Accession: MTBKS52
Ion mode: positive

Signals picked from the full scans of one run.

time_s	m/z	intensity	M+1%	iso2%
1036	559.503	2.7e1	-	-
1036	685.203	2.2e1	-	-
1036	415.309	2.1e1	-	-
1036	585.514	2.1e1	-	-
1036	509.495	1.8e1	-	-
1036	158.971	1.7e1	-	-
1036	495.468	1.5e1	-	-
1037	676.678	4.9e1	-	-
1037	536.514	4.8e1	-	-
1037	441.307	4.6e1	-	-
1037	413.284	4.4e1	-	-
1037	575.537	4.3e1	-	-
1037	678.692	4.1e1	-	-
1037	524.526	3.9e1	-	-
1037	523.502	3.1e1	-	-
1037	611.519	2.3e1	-	-
1037	341.275	2.2e1	-	-
1037	707.508	2.1e1	-	-
1037	486.514	1.1e1	-	-
1037	605.593	4.8e1	-	-
1037	644.615	4.3e1	-	-
1037	443.339	3.9e1	-	-
1037	672.643	3.8e1	-	-
1037	601.553	3.6e1	-	-
1037	528.548	2.6e1	-	-
1037	643.589	2.5e1	-	-
1037	129.990	2.4e1	-	-
1037	406.346	2.4e1	-	-
1037	691.704	2.3e1	-	-
1038	554.574	4.7e1	45	-
1038	526.542	4.5e1	-	-
1038	524.518	4.3e1	-	-
1038	532.483	3.2e1	-	-
1038	508.496	2.9e1	-	-
1038	419.322	2.6e1	-	-
1038	542.565	2.6e1	-	-
1038	612.531	2.0e1	-	-
1038	571.608	1.0e1	-	-
1038	649.647	3.7e1	-	-
1038	421.332	3.0e1	-	-
1038	886.565	2.0e1	-	-
1038	112.090	2.0e1	-	-
1038	158.969	1.6e1	-	-
1038	482.402	1.5e1	-	-
1038	527.553	1.3e1	-	-
1039	546.504	3.7e1	-	-
1039	656.609	3.4e1	-	-
1039	680.686	3.4e1	-	-
1039	702.699	3.0e1	-	-
1039	507.465	2.5e1	-	-
1039	625.546	2.3e1	-	-
1039	641.582	1.9e1	-	-
1039	313.241	3.7e1	-	-
1039	561.520	3.6e1	-	-
1039	571.493	3.0e1	-	-
1039	693.729	1.9e1	-	-
1039	597.500	1.8e1	-	-
1039	327.250	1.7e1	-	-
1039	528.557	1.5e1	-	-
1039	136.024	1.4e1	-	-
1039	513.421	1.1e1	-	-
1040	545.479	3.2e1	-	-
1040	547.499	3.1e1	-	-
1040	445.328	2.9e1	-	-
1040	556.587	2.9e1	-	-
1040	226.960	2.1e1	-	-
1040	756.629	1.4e1	-	-
1040	591.568	4.8e1	-	-
1040	621.617	4.6e1	-	-
1040	637.647	4.4e1	-	-
1040	674.665	4.1e1	-	-
1040	577.558	3.7e1	-	-
1040	510.506	3.5e1	-	-
1040	535.495	3.0e1	-	-
1040	526.430	2.4e1	-	-
1040	480.450	2.1e1	-	-
1040	570.608	2.1e1	-	-
1041	567.558	3.9e1	-	-
1041	597.610	3.4e1	-	-
1041	549.522	3.4e1	-	-
1041	520.490	3.3e1	-	-
1041	508.488	3.2e1	-	-
1041	642.595	3.1e1	-	-
1041	693.486	2.2e1	-	-
1041	495.462	2.0e1	-	-
1041	102.095	1.7e1	-	-
1041	215.129	1.2e1	-	-
1041	631.597	3.2e1	-	-
1041	583.601	3.0e1	-	-
1041	273.170	2.6e1	-	-
1041	331.213	1.9e1	-	-
1041	683.636	1.7e1	-	-
1041	746.747	1.5e1	-	-
1041	760.781	1.2e1	-	-
1041	721.733	1.1e1	-	-
1042	652.670	4.8e1	-	-
1042	610.639	4.6e1	-	-
1042	534.502	3.9e1	-	-
1042	751.535	3.7e1	-	-
1042	587.522	3.6e1	-	-
1042	726.683	3.0e1	-	-
1042	706.715	2.9e1	-	-
1042	525.522	2.4e1	-	-
1042	514.541	1.8e1	-	-
1042	250.186	1.2e1	-	-
1042	605.580	4.8e1	-	-
1042	603.557	4.5e1	-	-
1042	560.532	3.9e1	-	-
1042	670.634	2.5e1	-	-
1042	459.344	1.9e1	-	-
1042	720.558	1.9e1	-	-
1043	357.268	4.9e1	-	-
1043	658.637	4.6e1	-	-
1043	524.525	3.8e1	-	-
1043	487.372	3.3e1	-	-
1043	651.672	2.1e1	-	-
1043	475.410	1.1e1	-	-
1043	414.288	1.1e1	-	-
1043	497.496	9.2e0	-	-
1043	630.599	4.9e1	-	-
1043	591.555	4.5e1	-	-
1043	649.652	3.9e1	-	-
1043	640.607	3.8e1	-	-
1043	498.506	2.6e1	-	-
1043	429.327	2.4e1	-	-
1043	645.623	2.3e1	-	-
1044	554.565	4.9e1	-	-
1044	579.578	4.9e1	-	-
1044	595.609	4.3e1	-	-
1044	581.582	4.2e1	-	-
1044	589.544	3.6e1	-	-
1044	617.584	3.6e1	-	-
1044	146.985	3.4e1	-	-
1044	586.534	3.4e1	-	-
1044	585.510	2.5e1	-	-
1044	720.740	2.1e1	-	-
1044	537.527	2.1e1	-	-
1044	507.473	2.1e1	-	-
1044	111.020	1.0e1	-	-
1044	623.619	4.8e1	-	-
1044	561.510	3.5e1	-	-
1044	558.504	3.3e1	-	-
1044	615.564	3.2e1	-	-
1044	406.335	2.7e1	-	-
1044	719.549	2.6e1	-	-
1044	569.594	2.4e1	-	-
1044	685.643	2.0e1	-	-
1044	355.289	1.7e1	-	-
1045	656.617	3.8e1	-	-
1045	670.617	3.7e1	-	-
1045	413.272	3.4e1	-	-
1045	677.679	2.9e1	-	-
1045	627.566	2.6e1	-	-
1045	693.730	2.4e1	-	-
1045	663.658	2.4e1	-	-
1045	541.557	2.4e1	-	-
1045	482.475	2.0e1	-	-
1045	147.938	1.3e1	-	-
1045	549.510	4.2e1	-	-
1045	702.686	4.1e1	-	-
1045	385.295	3.5e1	-	-
1045	709.517	2.9e1	-	-
1045	399.313	2.9e1	-	-
1045	445.321	2.7e1	-	-
1045	543.463	2.0e1	-	-
1045	464.421	1.8e1	-	-
1045	533.371	1.4e1	-	-
1046	764.535	4.6e1	-	-
1046	526.536	4.0e1	-	-
1046	617.575	3.9e1	-	-
1046	512.521	3.4e1	-	-
1046	509.477	2.5e1	-	-
1046	528.556	2.0e1	-	-
1046	504.449	1.8e1	-	-
1046	623.638	4.2e1	-	-
1046	560.517	3.6e1	-	-
1046	479.435	1.7e1	-	-
1046	124.092	1.4e1	-	-
1047	555.571	2.4e1	-	-
1047	331.214	1.7e1	-	-
1047	663.665	4.1e1	-	-
1047	524.518	3.9e1	-	-
1047	585.518	3.4e1	-	-
1047	539.541	3.1e1	-	-
1047	704.696	3.0e1	-	-
1047	487.381	3.0e1	-	-
1047	682.637	2.5e1	-	-
1047	667.700	2.1e1	-	-
1047	776.605	1.5e1	-	-
1047	527.435	1.4e1	-	-
1047	355.299	1.0e1	-	-
1048	574.529	4.1e1	-	-
1048	563.535	4.0e1	-	-
1048	603.562	3.8e1	-	-
1048	491.433	1.6e1	-	-
1048	736.711	1.4e1	-	-
1048	690.691	4.2e1	-	-
1048	672.638	4.2e1	-	-
1048	561.512	3.5e1	-	-
1048	641.572	2.8e1	-	-
